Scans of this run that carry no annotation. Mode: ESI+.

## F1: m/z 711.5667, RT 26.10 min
{80.997: 2, 94.991: 4, 96.983: 2, 184.073: 16, 264.306: 2, 272.303: 2, 466.851: 3, 570.592: 8, 571.598: 11, 572.657: 100, 576.950: 3, 589.648: 3, 603.967: 2, 615.448: 5}

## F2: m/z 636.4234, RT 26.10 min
{67.086: 18, 69.058: 68, 79.077: 12, 81.064: 31, 82.984: 38, 84.082: 10, 92.990: 14, 95.105: 60, 97.052: 33, 109.012: 15, 111.059: 27, 121.101: 14, 122.015: 12, 123.104: 16, 124.133: 10, 184.039: 100, 313.200: 13, 467.247: 10, 468.333: 10, 523.324: 24, 524.016: 19, 524.399: 97, 524.904: 13, 538.660: 9, 579.569: 9, 580.392: 72, 601.501: 15, 618.587: 33}

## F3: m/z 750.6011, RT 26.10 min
{67.077: 16, 91.125: 20, 93.126: 19, 109.136: 14, 117.156: 10, 119.111: 20, 121.150: 18, 129.151: 14, 131.120: 12, 133.125: 18, 147.177: 11, 161.132: 10, 175.160: 8, 184.115: 44, 185.173: 10, 203.233: 20, 204.207: 11, 266.298: 8, 293.325: 12, 361.375: 91, 362.338: 100, 364.303: 22, 365.280: 18, 387.345: 73, 388.365: 94, 390.272: 50, 391.299: 46, 610.603: 14}

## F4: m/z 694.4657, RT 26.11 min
{70.939: 5, 146.986: 11, 154.983: 4, 184.041: 91, 185.078: 13, 196.019: 4, 198.061: 4, 236.946: 5, 277.190: 8, 393.185: 4, 397.011: 4, 421.421: 3, 442.236: 5, 445.403: 3, 510.751: 5, 518.296: 6, 525.880: 8, 548.606: 9, 550.321: 7, 570.550: 100, 571.079: 11, 605.521: 6, 623.848: 6, 641.479: 5, 650.080: 4, 650.540: 6, 658.490: 5, 677.641: 10}

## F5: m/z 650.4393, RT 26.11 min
{80.948: 5, 82.993: 4, 91.011: 3, 96.996: 3, 107.083: 5, 109.093: 4, 150.943: 3, 184.055: 100, 217.133: 7, 265.122: 5, 277.152: 4, 296.281: 4, 341.332: 6, 383.108: 3, 439.156: 3, 440.340: 3, 443.717: 3, 481.259: 15, 482.239: 25, 496.430: 6, 509.623: 8, 530.002: 3, 531.090: 3, 537.240: 12, 538.397: 29, 593.306: 3, 594.420: 16, 632.746: 3}

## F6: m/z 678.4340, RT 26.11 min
{89.100: 6, 104.054: 2, 133.018: 4, 166.000: 3, 176.923: 3, 181.001: 2, 184.012: 100, 185.061: 3, 186.153: 4, 191.212: 2, 356.148: 2, 401.143: 2, 455.128: 2, 484.155: 3, 510.254: 3, 526.691: 2, 660.666: 3, 661.456: 15, 662.048: 3}

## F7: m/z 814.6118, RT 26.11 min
{81.006: 2, 86.057: 18, 87.066: 2, 95.094: 3, 121.098: 2, 146.967: 23, 184.050: 100, 185.076: 29, 186.013: 34, 187.106: 5, 279.238: 8, 609.538: 3, 631.571: 49, 632.117: 3, 673.502: 2, 755.548: 86, 756.246: 3, 779.497: 2, 814.605: 25}

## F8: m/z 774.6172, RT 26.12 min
{86.115: 5, 146.924: 3, 184.077: 100, 185.059: 26, 186.019: 14, 385.372: 7, 390.296: 2, 591.608: 4, 715.629: 2}

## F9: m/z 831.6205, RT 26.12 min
{86.094: 7, 87.072: 2, 124.962: 3, 146.983: 6, 184.088: 100, 184.981: 30, 186.078: 17, 187.066: 2, 626.584: 2, 647.615: 4, 648.553: 27, 772.509: 10}

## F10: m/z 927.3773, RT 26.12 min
{97.039: 5, 98.981: 7, 114.963: 4, 116.977: 17, 137.083: 100, 168.080: 3, 183.921: 8, 262.266: 13, 263.092: 6, 267.925: 3, 281.113: 3, 315.184: 3, 340.403: 4, 342.974: 7, 355.233: 3, 356.046: 4, 399.176: 3, 583.096: 3, 587.884: 3, 596.968: 18, 603.650: 4, 676.447: 5, 744.205: 4, 807.468: 4, 838.700: 3, 878.121: 3, 899.170: 3, 909.510: 3}

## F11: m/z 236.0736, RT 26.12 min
{55.953: 9, 56.968: 40, 57.946: 12, 59.011: 8, 76.907: 10, 80.948: 3, 95.025: 26, 97.136: 4, 102.106: 7, 103.990: 11, 105.100: 10, 121.141: 3, 133.113: 3, 135.091: 6, 137.136: 3, 140.949: 49, 152.070: 3, 160.126: 3, 166.036: 3, 171.005: 4, 175.051: 3, 178.892: 6, 180.039: 32, 193.996: 4, 217.875: 3, 218.189: 5, 219.063: 100, 219.984: 3}

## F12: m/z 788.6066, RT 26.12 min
{86.111: 5, 146.959: 3, 184.106: 100, 185.069: 24, 186.084: 16, 267.183: 2, 310.265: 2, 605.589: 6, 729.444: 9}

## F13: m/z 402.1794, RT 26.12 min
{73.067: 11, 91.018: 17, 99.016: 100, 100.063: 22, 101.002: 21, 121.129: 11, 132.989: 8, 149.043: 32, 150.953: 16, 167.015: 28, 169.090: 19, 221.052: 35, 222.092: 18, 223.042: 67, 225.099: 85, 226.029: 31, 227.046: 75, 228.953: 13, 238.994: 38, 240.100: 40, 241.102: 64, 295.165: 25, 296.141: 11, 297.130: 96, 299.057: 27, 301.025: 36, 315.177: 38, 369.252: 22}

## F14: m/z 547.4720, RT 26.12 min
{66.958: 33, 69.035: 41, 71.063: 9, 79.002: 8, 83.048: 51, 85.032: 15, 93.022: 21, 95.121: 100, 99.122: 8, 104.080: 16, 107.111: 22, 121.090: 69, 123.085: 24, 132.925: 9, 135.150: 52, 137.182: 20, 149.131: 23, 153.083: 12, 163.014: 14, 184.043: 15, 219.141: 25, 237.186: 58, 265.131: 11, 305.195: 13, 488.350: 9, 491.251: 36, 491.578: 29, 529.536: 7}

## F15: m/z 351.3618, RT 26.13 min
{55.036: 6, 56.958: 16, 58.976: 4, 66.990: 5, 69.078: 14, 71.028: 100, 81.082: 15, 83.051: 13, 85.062: 9, 97.090: 21, 101.030: 29, 102.128: 8, 111.121: 6, 119.043: 4, 121.012: 3, 123.070: 11, 137.109: 6, 171.053: 3, 184.120: 6, 202.045: 6, 207.177: 4, 227.961: 10, 251.254: 3, 267.307: 4, 295.267: 5, 315.296: 3, 333.065: 7, 334.226: 3}

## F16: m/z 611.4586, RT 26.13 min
{66.977: 6, 69.029: 13, 73.014: 12, 81.009: 15, 91.086: 13, 95.066: 12, 97.095: 10, 109.118: 6, 119.096: 6, 121.105: 6, 149.057: 9, 221.121: 11, 222.149: 9, 238.989: 16, 240.025: 9, 285.042: 18, 286.039: 15, 298.958: 14, 300.008: 16, 355.068: 64, 356.048: 100, 416.038: 8, 420.009: 6, 443.211: 7, 471.557: 6, 499.352: 49, 527.452: 17, 555.455: 48}

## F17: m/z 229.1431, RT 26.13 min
{54.966: 10, 56.996: 4, 66.972: 2, 68.951: 16, 71.082: 2, 73.075: 3, 83.113: 5, 95.076: 4, 97.003: 4, 100.098: 100, 107.959: 10, 109.056: 4, 114.052: 11, 115.062: 7, 141.095: 2, 142.011: 2, 145.053: 2, 147.054: 2, 151.035: 7, 159.036: 3, 168.988: 3, 173.122: 3, 183.080: 2}

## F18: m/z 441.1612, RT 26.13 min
{56.955: 6, 69.001: 6, 70.997: 7, 83.077: 6, 85.005: 8, 95.099: 6, 99.084: 100, 102.099: 5, 109.139: 9, 111.073: 4, 129.016: 3, 134.977: 6, 159.068: 21, 181.080: 9, 202.204: 4, 247.202: 6, 269.181: 3, 287.083: 8, 314.960: 3, 341.348: 6, 352.129: 41, 356.910: 12, 370.704: 7, 371.397: 3, 381.454: 25, 385.323: 4, 395.035: 3, 411.108: 3}

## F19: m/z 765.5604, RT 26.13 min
{68.955: 8, 71.074: 8, 78.922: 6, 85.096: 3, 86.103: 18, 109.106: 7, 119.102: 3, 120.941: 7, 146.999: 36, 163.955: 3, 184.068: 71, 185.004: 11, 186.013: 5, 194.961: 6, 262.238: 6, 279.282: 8, 280.223: 7, 286.088: 3, 287.171: 8, 288.277: 9, 560.589: 8, 582.541: 21, 606.581: 9, 623.398: 8, 624.634: 54, 705.480: 10, 706.529: 100, 748.171: 7}

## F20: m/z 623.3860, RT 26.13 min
{81.100: 2, 109.068: 2, 399.153: 7, 455.239: 27, 511.381: 100, 567.325: 44, 567.921: 2}

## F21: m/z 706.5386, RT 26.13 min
{70.996: 2, 85.945: 3, 146.875: 4, 184.026: 100, 185.100: 24, 186.031: 3, 561.557: 5, 583.681: 3}

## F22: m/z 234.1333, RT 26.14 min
{55.051: 12, 56.999: 10, 57.995: 3, 69.012: 5, 71.060: 6, 82.905: 8, 85.059: 5, 89.090: 14, 99.060: 4, 100.953: 9, 109.019: 4, 111.004: 67, 121.956: 4, 126.982: 5, 128.996: 11, 135.121: 2, 146.999: 8, 148.149: 3, 153.151: 3, 154.998: 88, 173.029: 92, 178.080: 3, 188.040: 2, 192.139: 6, 198.225: 2, 199.034: 19, 215.922: 3, 217.093: 100}

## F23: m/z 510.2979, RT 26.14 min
{57.013: 5, 68.987: 7, 81.068: 5, 86.077: 8, 94.970: 4, 102.089: 4, 104.129: 100, 123.062: 3, 125.007: 5, 142.089: 5, 149.068: 3, 166.973: 3, 173.014: 5, 178.972: 6, 184.038: 88, 223.086: 4, 227.011: 4, 272.097: 3, 327.158: 3, 372.121: 4, 453.340: 4, 456.394: 4, 457.414: 4, 467.761: 3, 475.209: 3, 492.301: 14, 493.170: 4, 493.580: 8}

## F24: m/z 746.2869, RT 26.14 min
{146.973: 3, 184.065: 100, 185.081: 26, 186.047: 13, 286.321: 39, 287.333: 61, 623.640: 10, 704.506: 2}

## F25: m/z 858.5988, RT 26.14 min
{124.990: 2, 146.934: 34, 184.088: 30, 185.058: 2, 284.045: 2, 504.268: 2, 518.274: 3, 654.576: 21, 675.398: 9, 675.775: 7, 676.610: 100, 677.199: 4, 799.561: 3, 800.658: 40}

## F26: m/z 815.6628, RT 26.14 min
{146.894: 6, 184.110: 100, 632.545: 11, 755.646: 2, 756.526: 23}

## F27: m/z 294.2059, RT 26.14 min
{54.926: 4, 57.005: 27, 58.977: 3, 81.051: 2, 89.000: 5, 94.978: 3, 101.048: 14, 118.987: 3, 123.065: 11, 124.076: 7, 150.039: 3, 156.945: 13, 160.966: 37, 164.066: 2, 164.975: 19, 171.088: 11, 175.078: 8, 179.189: 4, 192.230: 2, 193.099: 3, 203.103: 44, 208.040: 3, 221.118: 100, 233.881: 2, 234.209: 4, 238.002: 3, 251.890: 3, 277.164: 4}

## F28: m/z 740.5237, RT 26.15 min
{184.041: 100, 185.060: 21, 186.075: 9, 313.241: 8, 557.526: 3, 599.497: 17, 681.471: 4}

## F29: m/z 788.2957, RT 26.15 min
{184.101: 100, 185.054: 25, 186.060: 13, 310.287: 2, 605.581: 4, 729.549: 7}

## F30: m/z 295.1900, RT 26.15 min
{57.049: 9, 72.991: 22, 91.069: 22, 221.184: 4, 222.040: 2, 225.007: 100, 227.061: 17, 228.911: 2, 249.135: 2, 277.175: 2}

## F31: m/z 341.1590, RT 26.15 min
{54.911: 9, 56.988: 14, 67.069: 3, 69.032: 5, 71.047: 7, 72.951: 100, 75.002: 9, 81.076: 7, 85.108: 8, 90.996: 91, 93.043: 4, 95.072: 8, 97.097: 5, 99.066: 94, 109.020: 4, 111.122: 3, 121.105: 3, 123.046: 3, 147.045: 5, 159.118: 3, 201.073: 3, 226.903: 2, 256.981: 3, 281.298: 3, 285.309: 5, 298.973: 3, 323.239: 3, 324.908: 44}

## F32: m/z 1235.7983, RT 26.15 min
{107.032: 2, 184.203: 2, 250.281: 7, 262.305: 100, 274.123: 4, 280.214: 6, 292.030: 4, 340.352: 4, 546.994: 2, 572.618: 5, 577.655: 3, 584.531: 6, 584.984: 4, 602.431: 12, 602.777: 20, 685.556: 3, 764.704: 10, 805.136: 3, 897.749: 2, 944.366: 2}

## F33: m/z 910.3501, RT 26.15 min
{97.098: 4, 98.942: 19, 103.985: 3, 115.045: 5, 117.041: 42, 119.072: 3, 137.026: 100, 183.791: 3, 184.198: 5, 282.874: 7, 283.925: 6, 285.057: 7, 355.302: 7, 356.041: 6, 357.224: 7, 358.993: 5, 371.161: 3, 433.423: 3, 499.277: 3, 524.145: 3, 532.032: 6, 596.817: 4, 617.075: 3, 645.915: 3, 727.511: 3, 774.087: 5, 822.894: 3, 851.155: 5}

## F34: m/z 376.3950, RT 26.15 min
{67.043: 16, 80.988: 48, 83.102: 12, 93.030: 12, 95.017: 27, 97.074: 16, 107.026: 19, 109.057: 51, 123.076: 21, 133.153: 18, 135.033: 54, 137.123: 16, 147.058: 100, 149.079: 55, 161.105: 90, 163.143: 17, 171.091: 20, 175.074: 52, 189.156: 26, 201.101: 18, 212.086: 12, 215.211: 66, 240.247: 15, 243.253: 18, 254.212: 12, 257.283: 17, 266.119: 15, 294.211: 12}

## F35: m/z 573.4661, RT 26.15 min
{67.101: 15, 68.908: 17, 81.021: 22, 95.065: 38, 102.113: 15, 109.014: 31, 121.083: 25, 123.141: 25, 133.112: 18, 135.050: 23, 137.126: 35, 151.033: 17, 177.127: 100, 184.080: 61, 202.077: 28, 207.106: 25, 225.185: 29, 311.293: 19, 327.206: 14, 334.658: 34, 391.313: 18, 415.392: 15, 425.956: 16, 499.134: 15, 517.361: 37, 527.478: 16, 555.251: 27, 555.641: 41}

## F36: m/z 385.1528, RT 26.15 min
{56.979: 8, 73.007: 26, 91.007: 26, 93.030: 15, 149.074: 28, 149.813: 9, 150.915: 10, 167.066: 24, 168.871: 8, 169.172: 7, 220.995: 19, 221.958: 12, 223.007: 47, 225.083: 55, 226.034: 35, 227.057: 100, 228.960: 17, 239.099: 25, 239.843: 13, 241.008: 35, 281.005: 10, 296.899: 20, 299.048: 23, 301.004: 37, 331.266: 14, 358.685: 8, 359.128: 10, 369.403: 15}

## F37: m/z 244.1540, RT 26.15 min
{54.950: 76, 57.985: 3, 69.002: 3, 70.948: 5, 73.008: 22, 81.054: 3, 83.063: 100, 84.969: 5, 103.118: 3, 112.095: 5, 129.881: 3, 131.135: 3, 131.916: 3, 139.159: 2, 143.995: 4, 157.819: 4, 159.868: 22, 163.098: 3, 169.921: 4, 184.112: 3, 188.222: 7, 191.199: 3, 198.111: 3, 215.858: 4, 216.161: 4, 226.170: 7, 226.767: 3, 233.941: 4}

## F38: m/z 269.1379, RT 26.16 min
{54.946: 42, 55.936: 10, 56.960: 57, 57.899: 6, 69.004: 23, 71.088: 31, 81.063: 7, 83.002: 13, 83.979: 16, 85.074: 8, 88.053: 14, 95.051: 22, 99.065: 100, 100.038: 47, 103.139: 7, 120.953: 7, 124.117: 6, 138.083: 7, 143.126: 11, 158.134: 34, 161.023: 9, 168.098: 6, 200.031: 8, 207.882: 6, 214.273: 7, 216.965: 11, 227.963: 24, 252.216: 10}

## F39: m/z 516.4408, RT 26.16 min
{56.945: 3, 83.059: 2, 87.030: 2, 95.039: 3, 102.085: 33, 119.079: 11, 123.123: 3, 127.026: 4, 135.023: 8, 137.167: 3, 147.000: 6, 161.101: 7, 189.203: 3, 203.097: 4, 217.216: 3, 219.192: 4, 233.135: 3, 243.118: 2, 259.115: 2, 327.292: 9, 355.128: 9, 368.909: 3, 369.314: 100, 404.003: 3, 404.387: 4, 415.339: 3, 460.091: 4, 460.435: 3}

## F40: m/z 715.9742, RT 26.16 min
{184.120: 15, 356.748: 53, 371.771: 12, 384.803: 100, 398.862: 8, 400.693: 23, 425.751: 10, 426.876: 82, 441.858: 34, 468.881: 83, 472.748: 11, 483.771: 52, 484.876: 10, 493.887: 8, 495.768: 14, 510.870: 97, 514.839: 39, 515.696: 11, 521.924: 10, 522.651: 13, 536.864: 17, 542.922: 48, 563.961: 20, 564.783: 23, 575.425: 9, 578.993: 86, 592.022: 39, 606.074: 55}

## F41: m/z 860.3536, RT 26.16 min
{86.115: 3, 87.056: 100, 184.100: 50, 284.061: 2, 547.084: 14, 677.564: 5}

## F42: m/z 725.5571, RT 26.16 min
{67.048: 11, 79.045: 8, 81.041: 14, 91.080: 10, 93.070: 8, 95.072: 15, 97.044: 11, 105.110: 9, 107.102: 9, 119.125: 12, 121.088: 12, 129.098: 12, 131.076: 8, 133.150: 9, 147.014: 15, 203.206: 15, 204.183: 11, 266.264: 16, 267.265: 12, 270.250: 8, 279.292: 8, 361.290: 79, 362.281: 100, 364.310: 42, 365.276: 38, 542.588: 67, 584.572: 10, 666.569: 48}

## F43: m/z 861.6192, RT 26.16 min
{86.964: 82, 88.046: 10, 124.996: 2, 184.027: 100, 185.033: 8, 546.925: 3, 548.059: 4, 578.559: 2, 678.695: 2}

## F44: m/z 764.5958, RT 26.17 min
{125.002: 2, 146.949: 8, 183.974: 100, 185.135: 42, 186.053: 44, 187.106: 9, 262.191: 12, 279.220: 3, 286.226: 7, 287.302: 9, 581.422: 4, 623.532: 10, 705.535: 20, 747.278: 4}

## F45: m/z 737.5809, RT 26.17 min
{86.117: 4, 184.117: 100, 185.012: 36, 186.058: 25, 187.092: 3}

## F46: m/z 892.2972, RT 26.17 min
{72.934: 16, 85.995: 4, 91.024: 4, 132.878: 5, 149.044: 6, 167.003: 12, 201.222: 6, 223.064: 8, 224.853: 5, 280.884: 8, 284.934: 33, 299.094: 49, 306.069: 4, 343.130: 4, 344.921: 12, 354.707: 6, 355.033: 100, 355.678: 15, 358.963: 48, 371.085: 16, 373.032: 4, 415.470: 4, 429.057: 9, 445.309: 6, 503.084: 4, 549.427: 4, 624.732: 5, 748.479: 4}

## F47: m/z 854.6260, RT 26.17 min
{86.055: 17, 146.911: 15, 184.064: 73, 185.021: 16, 186.085: 4, 306.006: 3, 314.233: 12, 511.351: 2, 651.551: 9, 651.931: 4, 673.560: 100, 797.552: 34}

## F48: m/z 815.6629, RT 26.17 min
{83.038: 3, 86.075: 16, 87.056: 2, 125.009: 3, 146.966: 15, 184.061: 100, 185.094: 21, 186.033: 5, 612.553: 11, 633.588: 7, 634.608: 58, 635.244: 3, 757.466: 5, 758.527: 76}

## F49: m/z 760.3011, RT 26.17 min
{86.945: 27, 88.096: 16, 183.864: 100, 186.016: 3, 300.351: 10, 478.373: 3, 496.364: 7, 504.448: 3, 577.634: 4}

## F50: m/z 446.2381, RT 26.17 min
{54.895: 5, 57.033: 6, 72.987: 21, 74.037: 6, 91.005: 19, 92.030: 7, 99.112: 100, 149.043: 19, 149.978: 9, 166.985: 14, 168.087: 4, 187.043: 4, 203.171: 23, 203.993: 20, 204.974: 9, 223.005: 4, 224.118: 4, 225.065: 7, 225.975: 7, 240.101: 4, 241.157: 7, 242.177: 5, 292.265: 5, 326.057: 10, 341.955: 14, 344.007: 7, 358.982: 25, 360.033: 73}

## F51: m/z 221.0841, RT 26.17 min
{44.965: 5, 55.032: 3, 56.905: 6, 68.981: 4, 73.044: 19, 74.069: 4, 75.054: 6, 81.052: 2, 82.965: 3, 91.073: 19, 92.050: 3, 93.052: 12, 95.048: 4, 97.127: 3, 107.088: 3, 109.050: 2, 111.153: 3, 121.054: 4, 135.130: 2, 139.093: 4, 149.025: 100, 163.089: 2, 166.998: 3, 177.089: 6, 181.122: 2, 205.094: 4, 208.993: 7}

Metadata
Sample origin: Homo sapiens
Instrument: Orbitrap Eclipse
Material: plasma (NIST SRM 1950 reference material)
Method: MS/MS in quadrupole linear ion trap
Dataset: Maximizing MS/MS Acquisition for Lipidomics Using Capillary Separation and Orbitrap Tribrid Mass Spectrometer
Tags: lipidomics, nanoLC, tribrid instrument
